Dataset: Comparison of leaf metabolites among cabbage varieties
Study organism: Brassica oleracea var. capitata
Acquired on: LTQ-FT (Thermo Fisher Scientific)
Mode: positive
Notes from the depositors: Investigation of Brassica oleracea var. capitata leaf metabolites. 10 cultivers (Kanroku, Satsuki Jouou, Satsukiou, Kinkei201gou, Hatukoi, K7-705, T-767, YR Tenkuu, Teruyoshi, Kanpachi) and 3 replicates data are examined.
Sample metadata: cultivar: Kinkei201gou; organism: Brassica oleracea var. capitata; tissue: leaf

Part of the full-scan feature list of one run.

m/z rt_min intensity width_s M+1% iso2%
381.035 22.68 2.7e4 16 - -
551.351 22.71 2.3e4 22 74 -
1140.655 22.71 1.6e4 27 - -
469.121 22.74 5.9e4 7 - -
249.206 22.74 1.6e4 13 - -
493.117 22.74 1.3e4 9 - -
224.185 22.80 1.7e4 31 - -
294.264 22.80 9.9e3 17 - -
469.353 22.82 5.3e4 36 - -
772.266 22.82 2.3e4 10 - -
755.239 22.82 1.6e4 10 - -
142.097 22.82 1.1e4 47 - -
266.232 22.85 4.7e4 41 - -
781.255 22.85 1.2e4 10 - -
1123.595 22.85 1.1e4 45 - -
963.461 22.90 1.9e4 12 - -
683.125 22.90 1.3e4 13 - -
649.143 22.90 9.2e3 13 - -
223.506 22.90 8.8e3 11 - -
306.100 22.93 4.6e4 13 - -
351.155 22.93 2.5e4 7 - -
914.316 22.93 1.6e4 20 56 -
611.162 22.93 1.5e4 7 - -
239.212 22.93 1.0e4 18 - -
320.112 22.96 3.3e4 9 - -
1125.684 22.96 2.5e4 27 - -
381.035 22.96 2.4e4 12 - -
681.127 22.96 1.5e4 13 - -
1123.718 22.96 1.1e4 19 - -
633.169 22.96 1.0e4 13 - -
612.289 22.96 9.8e3 35 - -
811.902 22.96 8.8e3 16 - -
1103.626 22.96 7.9e3 13 - -
249.206 22.99 1.5e4 15 - -
380.038 23.02 1.6e4 42 - -
198.185 23.02 1.2e4 14 - -
195.087 23.02 9.2e3 26 - -
355.149 23.05 1.7e4 12 - -
320.113 23.08 5.3e4 12 - -
494.116 23.13 3.2e4 11 - -
249.206 23.13 1.7e4 21 - -
834.909 23.13 1.1e4 29 - -
1140.653 23.16 1.1e4 14 - -
899.282 23.23 3.9e4 8 - -
495.114 23.23 1.9e4 30 - -
198.185 23.23 1.2e4 43 - -
381.035 23.26 2.4e4 21 - -
425.596 23.26 2.1e4 10 - -
391.284 23.26 1.2e4 8 - -
199.029 23.26 8.6e3 33 - -
532.183 23.29 4.7e4 10 - -
1363.514 23.29 3.3e4 8 82 -
772.302 23.29 2.8e4 10 - -
391.045 23.29 1.8e4 8 - -
224.185 23.29 1.7e4 24 - -
777.221 23.29 1.7e4 12 - -
308.000 23.29 9.3e3 14 - -
376.021 23.29 8.0e3 24 - -
1187.532 23.32 2.8e4 10 114 -
612.208 23.32 2.3e4 12 - -
1495.773 23.32 2.0e4 85 - -
1118.764 23.32 1.0e4 66 - -
810.955 23.32 9.5e3 131 - -
377.047 23.32 8.2e3 42 - -
493.117 23.36 1.6e4 25 - -
336.108 23.39 6.2e4 11 - -
811.902 23.43 8.0e3 22 - -
381.035 23.46 2.8e4 10 - -
610.274 23.49 1.2e4 14 - -
249.206 23.56 1.8e4 16 - -
309.997 23.56 1.3e4 32 - -
492.207 23.61 5.3e4 6 - -
381.035 23.61 2.7e4 12 - -
382.029 23.61 2.4e4 69 - -
376.042 23.63 4.2e4 201 - -
1333.501 23.63 2.2e4 12 80 -
308.000 23.63 1.3e4 23 - -
378.018 23.63 9.4e3 37 - -
224.185 23.66 1.6e4 12 - -
324.207 23.70 9.3e3 61 - -
1102.621 23.70 7.6e3 29 - -
964.308 23.73 3.2e4 11 - -
899.282 23.73 2.1e4 9 - -
236.181 23.73 2.0e4 23 - -
819.415 23.73 9.6e3 60 - -
1126.688 23.73 7.6e3 12 - -
223.503 23.76 1.1e4 24 - -
207.159 23.76 9.3e3 19 - -
469.353 23.79 5.1e4 47 - -
1104.702 23.84 9.4e3 24 - -
1101.736 23.84 8.7e3 18 96 -
712.244 23.88 5.1e4 8 44 -
378.039 23.88 4.7e4 82 - -
249.206 23.88 1.7e4 29 - -
834.911 23.88 8.7e3 23 - -
640.286 23.88 8.4e3 35 - -
142.097 23.91 1.2e4 32 - -
266.232 23.94 4.7e4 39 - -
224.185 23.94 2.1e4 21 - -
607.265 23.94 1.6e4 46 - -
1121.731 23.94 1.4e4 58 - -
811.901 23.94 1.1e4 32 - -
308.000 23.98 1.6e4 30 - -
610.273 23.98 1.3e4 30 - -
737.228 23.98 1.2e4 13 - -
469.353 24.01 5.6e4 13 - -
772.227 24.06 1.9e4 11 - -
818.396 24.06 1.2e4 35 - -
810.453 24.06 1.1e4 48 - -
772.251 24.09 1.9e4 11 - -
249.206 24.09 1.8e4 26 - -
551.853 24.09 1.6e4 43 - -
199.029 24.09 1.0e4 13 - -
382.029 24.12 2.0e4 11 - -
324.207 24.12 8.2e3 24 - -
551.351 24.19 2.0e4 24 - -
239.212 24.19 1.1e4 24 - -
223.502 24.19 8.6e3 17 - -
142.097 24.23 9.5e3 21 - -
903.292 24.27 3.5e4 9 - -
266.232 24.31 4.6e4 26 - -
1146.753 24.31 1.8e4 82 - -
612.289 24.31 8.6e3 85 - -
382.029 24.34 2.2e4 35 - -
742.254 24.38 4.0e4 13 - -
501.160 24.38 3.8e4 8 - -
610.296 24.38 1.2e4 19 - -
249.206 24.41 1.5e4 19 - -
812.418 24.45 1.1e4 85 - -
223.507 24.45 9.5e3 19 - -
223.504 24.45 8.8e3 19 - -
266.232 24.49 4.9e4 24 - -
1119.650 24.49 1.2e4 81 - -
501.093 24.53 4.5e4 9 - -
457.287 24.53 2.1e4 19 - -
457.277 24.53 2.0e4 9 - -
727.362 24.53 1.2e4 73 - -
198.185 24.53 1.1e4 24 - -
541.281 24.56 2.4e4 89 - -
1118.764 24.63 8.4e3 31 - -
1147.756 24.66 1.5e4 55 - -
850.543 24.66 9.2e3 40 - -
811.376 24.74 2.1e4 694 - -
199.029 24.74 1.1e4 47 - -
1132.736 24.74 1.0e4 26 - -
381.035 24.78 3.3e4 8 - -
498.169 24.78 2.1e4 8 - -
551.853 24.78 1.7e4 45 - -
309.997 24.78 1.4e4 16 - -
308.000 24.78 1.2e4 8 - -
382.029 24.81 2.3e4 24 - -
249.206 24.81 1.7e4 15 - -
224.185 24.81 1.6e4 31 - -
198.185 24.81 1.5e4 15 - -
811.901 24.81 1.2e4 50 - -
324.207 24.81 8.3e3 36 - -
540.594 24.81 7.7e3 68 - -
610.273 24.85 2.1e4 26 - -
608.136 24.88 3.2e4 11 - -
546.277 24.88 8.7e3 11 - -
380.037 24.93 1.4e4 15 - -
308.000 24.93 1.2e4 13 - -
811.878 24.93 8.3e3 46 - -
224.185 24.96 1.5e4 11 - -
834.407 25.00 1.1e4 41 - -
223.504 25.00 1.0e4 13 - -
378.017 25.03 7.4e3 43 - -
1495.779 25.15 1.8e4 546 - -
495.114 25.15 1.6e4 28 - -
381.035 25.19 2.7e4 19 - -
978.353 25.19 2.3e4 13 - -
738.250 25.22 5.2e4 11 - -
978.262 25.22 5.0e4 11 64 -
528.625 25.22 2.0e4 8 - -
309.997 25.22 1.3e4 21 - -
377.046 25.22 9.8e3 11 - -
376.021 25.22 8.4e3 30 - -
640.286 25.22 8.4e3 42 - -
267.236 25.22 8.0e3 43 - -
457.206 25.25 3.1e4 9 - -
198.185 25.25 1.6e4 86 - -
382.029 25.28 1.9e4 13 - -
239.211 25.32 9.0e3 44 - -
376.042 25.37 4.1e4 52 - -
249.206 25.37 1.8e4 33 - -
142.097 25.40 1.4e4 56 - -
1124.606 25.40 8.2e3 44 - -
224.185 25.43 1.9e4 26 - -
610.273 25.43 1.9e4 30 - -
308.000 25.47 1.7e4 41 - -
309.997 25.47 1.3e4 26 - -
353.601 25.50 3.3e4 13 - -
551.853 25.50 1.7e4 20 - -
707.464 25.50 9.1e3 16 - -
545.944 25.50 7.4e3 22 - -
948.257 25.53 3.9e4 11 63 -
381.035 25.53 2.9e4 20 - -
949.294 25.53 1.5e4 11 - -
737.193 25.59 2.5e4 18 - -
224.185 25.59 1.5e4 9 - -
1118.764 25.59 1.0e4 30 - -
610.211 25.62 1.9e4 20 34 -
470.356 25.65 2.3e4 23 - -
377.046 25.65 9.6e3 22 - -
379.043 25.65 8.8e3 32 - -
978.323 25.72 5.0e4 15 55 -
381.035 25.72 3.0e4 13 - -
266.232 25.75 5.0e4 197 - -
224.185 25.75 1.4e4 11 - -
737.246 25.75 1.2e4 16 - -
738.196 25.75 9.5e3 18 - -
382.029 25.80 2.5e4 35 - -
1147.755 25.80 1.2e4 17 - -
834.909 25.80 9.4e3 28 - -
469.348 25.83 8.6e3 14 - -
918.302 25.90 4.5e4 8 49 -
707.186 25.90 2.5e4 10 - -
540.604 25.90 1.3e4 14 - -
324.207 25.90 1.0e4 90 - -
811.902 25.90 9.7e3 25 - -
1102.741 25.90 7.9e3 14 - -
381.035 25.93 2.8e4 25 - -
308.000 25.93 1.3e4 10 - -
249.206 25.96 1.9e4 31 - -
224.185 25.99 1.8e4 19 - -
834.407 25.99 1.2e4 56 - -
142.097 25.99 1.1e4 13 - -
1101.736 25.99 1.1e4 11 - -
376.042 26.04 4.4e4 56 - -
382.029 26.04 2.1e4 15 - -
1146.753 26.04 1.8e4 53 - -
610.273 26.04 1.6e4 15 - -
727.362 26.04 1.4e4 54 - -
948.314 26.08 3.5e4 11 50 -
810.955 26.08 9.0e3 76 - -
657.264 26.11 1.0e4 57 - -
612.289 26.11 8.8e3 51 - -
811.877 26.14 7.8e3 59 - -
142.097 26.17 8.8e3 21 - -
1118.764 26.21 1.1e4 56 - -
224.186 26.24 1.9e4 14 - -
1120.651 26.24 1.2e4 29 - -
199.029 26.24 1.0e4 20 - -
377.047 26.24 8.6e3 74 - -
812.419 26.29 1.4e4 22 - -
726.505 26.29 9.7e3 14 - -
818.914 26.32 2.1e4 83 - -
540.603 26.35 9.2e3 15 - -
850.545 26.38 9.6e3 13 - -
223.501 26.38 8.9e3 58 - -
818.412 26.42 3.1e4 38 - -
625.163 26.42 1.3e4 13 - -
843.454 26.42 1.0e4 38 - -
266.228 26.42 7.7e3 206 - -
602.310 26.45 3.4e4 9 - -
1119.659 26.45 1.3e4 30 - -
224.185 26.50 4.8e4 18 - -
380.037 26.50 1.4e4 25 - -
207.159 26.50 1.0e4 23 - -
493.117 26.53 1.4e4 65 - -
235.173 26.53 8.1e3 135 - -
249.206 26.56 1.8e4 54 - -
1104.705 26.56 1.1e4 34 - -
469.353 26.60 6.2e4 207 - -
382.029 26.63 2.2e4 33 - -
381.035 26.66 2.7e4 31 23 -
1119.765 26.66 7.3e3 12 - -
810.899 26.69 6.0e4 154 - -
978.323 26.69 5.1e4 10 46 -
737.194 26.69 3.1e4 10 - -
609.234 26.77 8.3e3 50 - -
380.028 26.87 3.1e4 262 - -
1123.717 26.87 7.4e3 29 - -
469.347 26.92 7.5e3 11 - -
308.000 26.95 1.7e4 52 - -
819.414 26.95 9.3e3 33 - -
610.273 26.98 1.4e4 18 - -
609.234 26.98 9.3e3 17 - -
540.927 27.01 8.7e3 54 - -
381.035 27.05 3.9e4 46 - -
541.280 27.05 1.7e4 43 - -
726.505 27.08 1.2e4 13 - -
1133.740 27.08 9.4e3 63 - -
850.544 27.08 8.8e3 31 - -
612.288 27.08 8.6e3 32 - -
382.029 27.11 2.4e4 13 - -
249.206 27.16 1.4e4 15 - -
391.284 27.16 9.0e3 13 - -
224.185 27.22 2.0e4 27 - -
142.097 27.22 8.9e3 13 - -
378.017 27.22 8.4e3 40 - -
241.074 27.25 8.7e3 20 - -
266.227 27.32 9.1e3 69 - -
199.029 27.37 1.2e4 46 - -
551.351 27.40 2.7e4 22 - -
978.323 27.43 1.9e4 10 - -
382.029 27.43 1.9e4 17 - -
309.997 27.43 1.4e4 102 - -
726.325 27.43 8.6e3 24 - -
843.453 27.47 1.0e4 18 - -
810.954 27.47 8.3e3 35 - -
308.000 27.50 1.4e4 17 - -
378.039 27.53 5.0e4 152 19 -
640.286 27.53 9.0e3 40 - -
239.212 27.56 9.6e3 40 - -
207.159 27.56 8.0e3 31 - -
241.074 27.61 1.2e4 17 - -
1118.797 27.61 7.8e3 35 - -
819.415 27.65 9.7e3 19 - -
382.029 27.68 2.1e4 15 - -
223.503 27.68 9.2e3 46 - -
541.614 27.68 7.6e3 18 - -
540.604 27.71 1.4e4 10 - -
834.409 27.71 1.2e4 31 - -
811.400 27.78 2.2e4 78 - -
198.185 27.78 1.4e4 8 - -
811.878 27.78 7.9e3 50 - -
224.185 27.81 2.0e4 33 - -
707.218 27.81 1.7e4 9 - -
308.000 27.81 1.6e4 17 - -
1104.705 27.86 1.0e4 29 - -
241.074 27.86 1.0e4 21 - -
812.418 27.89 1.1e4 23 - -
1118.764 27.89 9.7e3 53 - -
469.353 27.92 5.4e4 22 - -
380.037 27.92 1.6e4 52 - -
611.214 27.92 8.0e3 24 - -
249.206 27.96 1.9e4 42 - -
707.464 27.96 1.1e4 16 - -
142.097 27.99 1.1e4 16 - -
382.029 28.02 2.2e4 32 - -
633.255 28.02 1.2e4 13 - -
617.260 28.02 1.1e4 11 - -
282.021 28.02 7.6e3 12 - -
470.357 28.07 3.0e4 134 - -
224.185 28.07 2.1e4 16 - -
1123.718 28.07 1.0e4 14 - -
610.273 28.10 1.9e4 36 - -
1123.596 28.10 1.0e4 42 - -
1141.656 28.10 9.5e3 29 - -
609.234 28.10 8.2e3 67 - -
693.447 28.10 7.4e3 31 - -
309.997 28.13 1.6e4 42 - -
835.534 28.13 1.3e4 83 - -
610.260 28.23 2.7e4 904 - -
224.185 28.26 1.8e4 18 - -
810.937 28.26 1.4e4 98 - -
1124.594 28.26 7.5e3 31 - -
249.206 28.31 1.5e4 16 - -
843.454 28.31 1.3e4 49 - -
819.414 28.31 9.0e3 9 - -
381.035 28.34 3.5e4 18 - -
626.277 28.34 7.5e3 43 - -
551.351 28.37 3.0e4 38 - -
612.289 28.37 1.1e4 49 - -
241.074 28.37 1.1e4 25 - -
266.232 28.40 5.1e4 87 - -
470.356 28.40 3.1e4 36 - -
811.902 28.40 1.5e4 14 - -
142.097 28.40 9.8e3 23 - -
1101.736 28.44 9.0e3 13 - -
469.339 28.44 8.4e3 39 - -
199.029 28.47 1.4e4 20 - -
380.037 28.47 1.3e4 8 - -
382.029 28.50 2.5e4 16 - -
308.000 28.50 1.3e4 31 - -
249.206 28.55 1.8e4 33 - -
1147.755 28.55 9.3e3 56 - -
540.622 28.55 7.4e3 22 - -
381.035 28.58 3.1e4 16 - -
1133.740 28.58 1.2e4 38 - -
1101.764 28.58 8.9e3 17 - -
198.185 28.62 1.3e4 15 - -
239.212 28.62 9.6e3 15 - -
224.185 28.65 1.8e4 22 - -
142.097 28.65 1.0e4 13 - -
726.346 28.65 7.4e3 27 - -
810.874 28.68 4.1e4 1074 - -
309.997 28.68 1.0e4 8 - -
579.269 28.71 7.9e3 18 - -
707.464 28.74 1.1e4 33 - -
199.029 28.79 1.3e4 27 - -
324.207 28.79 1.1e4 18 - -
379.043 28.79 1.0e4 21 - -
391.284 28.79 8.7e3 27 - -
810.372 28.83 4.8e4 1374 - -
610.273 28.83 2.0e4 76 - -
308.000 28.83 1.6e4 17 - -
834.408 28.83 1.5e4 29 - -
309.997 28.83 1.4e4 29 - -
540.593 28.83 9.8e3 130 - -
235.173 28.83 8.5e3 60 - -
382.029 28.86 2.3e4 20 - -
812.419 28.89 1.5e4 43 - -
609.234 28.89 9.7e3 11 - -
811.878 28.89 8.1e3 42 - -
540.604 28.92 1.0e4 17 - -
198.185 28.92 8.7e3 34 - -
810.398 28.95 5.6e4 187 - -
1123.597 28.95 1.3e4 56 - -
